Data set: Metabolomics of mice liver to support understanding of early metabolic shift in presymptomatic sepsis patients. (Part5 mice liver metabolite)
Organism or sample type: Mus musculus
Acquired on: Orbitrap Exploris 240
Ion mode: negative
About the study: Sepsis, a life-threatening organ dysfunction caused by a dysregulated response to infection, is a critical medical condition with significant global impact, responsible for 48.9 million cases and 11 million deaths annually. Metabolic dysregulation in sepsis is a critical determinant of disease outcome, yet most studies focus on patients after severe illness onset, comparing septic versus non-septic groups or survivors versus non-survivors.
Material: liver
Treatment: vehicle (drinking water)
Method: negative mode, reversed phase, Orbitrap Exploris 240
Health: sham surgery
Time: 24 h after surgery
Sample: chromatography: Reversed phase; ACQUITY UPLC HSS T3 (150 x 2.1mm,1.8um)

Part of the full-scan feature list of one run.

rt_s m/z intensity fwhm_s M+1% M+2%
308 300.042 6.5e4 3 - -
308 291.021 6.4e4 3 - -
308 290.013 5.9e4 3 - -
308 361.155 9.9e4 3 - -
308 237.088 8.1e4 2 - -
308 283.068 4.7e4 3 - -
309 278.115 1.9e5 3 - -
309 536.113 1.3e5 3 20 -
309 294.110 1.2e5 2 - -
310 205.840 3.1e5 11 - -
310 137.899 3.0e5 14 - -
310 207.837 2.7e5 12 - -
310 197.902 1.9e5 14 - -
310 211.918 1.7e5 14 - -
310 123.902 1.1e5 14 - -
310 163.847 1.0e5 12 - -
310 219.863 1.0e5 12 - -
310 161.850 1.0e5 12 - -
310 209.834 8.9e4 12 - -
310 197.808 8.7e4 13 - -
310 316.152 8.7e4 3 - -
310 238.875 8.6e4 12 - -
310 133.907 7.4e4 14 - -
310 148.879 7.2e4 13 - -
310 129.867 7.2e4 12 - -
310 293.885 7.0e4 11 - -
310 223.902 7.0e4 14 - -
310 187.873 6.7e4 12 - -
310 189.870 6.1e4 10 - -
310 303.913 5.5e4 14 - -
310 153.913 5.5e4 14 - -
310 228.846 5.3e4 12 - -
310 123.878 5.1e4 12 - -
310 213.873 5.0e4 12 - -
310 165.844 4.3e4 10 - -
311 126.881 2.5e5 6 - -
311 155.874 2.2e5 15 - -
311 138.056 1.4e5 3 - -
311 307.856 1.4e5 16 - -
311 485.285 1.3e5 3 - -
311 275.880 5.5e4 15 - -
311 306.911 5.3e4 3 - -
311 316.940 5.0e4 3 - -
311 343.199 4.7e4 3 - -
311 396.026 4.6e4 2 - -
312 170.871 2.4e5 15 - -
312 326.830 1.5e5 14 - -
312 373.173 5.5e4 4 - -
313 533.204 2.1e5 3 22 -
313 157.872 1.5e5 15 - -
313 357.226 9.3e4 3 - -
313 195.811 5.9e4 12 - -
313 213.915 5.8e4 14 - -
313 201.889 5.4e4 13 - -
313 386.205 4.3e4 3 - -
313 197.890 9.7e4 14 - -
313 199.899 8.0e4 13 - -
313 349.188 5.9e4 3 - -
313 568.139 5.9e4 3 - -
313 285.909 4.7e4 26 - -
314 102.949 3.3e5 4 - -
314 308.125 2.8e5 3 14 -
314 313.971 2.2e5 2 - -
314 128.878 1.8e5 15 - -
314 287.034 1.7e5 2 - -
314 286.026 1.3e5 3 - -
314 153.900 9.6e4 14 - -
314 402.113 8.4e4 3 - -
314 289.034 6.2e4 3 - -
314 432.964 5.3e4 3 - -
314 143.119 4.6e4 3 - -
315 239.903 1.7e5 26 - -
315 182.897 9.3e4 15 - -
315 277.005 7.2e4 3 - -
315 159.916 4.9e4 9 - -
315 248.887 9.8e4 14 - -
315 240.855 9.4e4 15 - -
315 308.864 7.5e4 15 - -
315 430.194 7.2e4 3 - -
315 207.919 5.5e4 15 - -
315 243.890 4.3e4 15 - -
316 180.900 2.8e5 14 - -
316 281.114 1.0e5 3 - -
316 482.790 5.8e4 26 - -
316 481.143 5.2e4 3 - -
316 210.885 4.8e4 14 - -
316 554.720 4.2e4 15 - -
317 460.205 1.0e5 3 - -
317 538.165 7.9e4 3 - -
317 377.966 1.2e5 3 - -
317 257.914 8.2e4 16 - -
317 338.859 7.2e4 26 - -
318 321.985 2.9e5 3 - -
318 359.958 2.6e5 3 - -
318 344.183 1.8e5 3 - -
318 332.014 1.7e5 3 - -
318 375.969 1.7e5 3 - -
318 396.026 1.6e5 3 - -
318 385.997 1.5e5 3 - -
318 323.981 1.0e5 3 - -
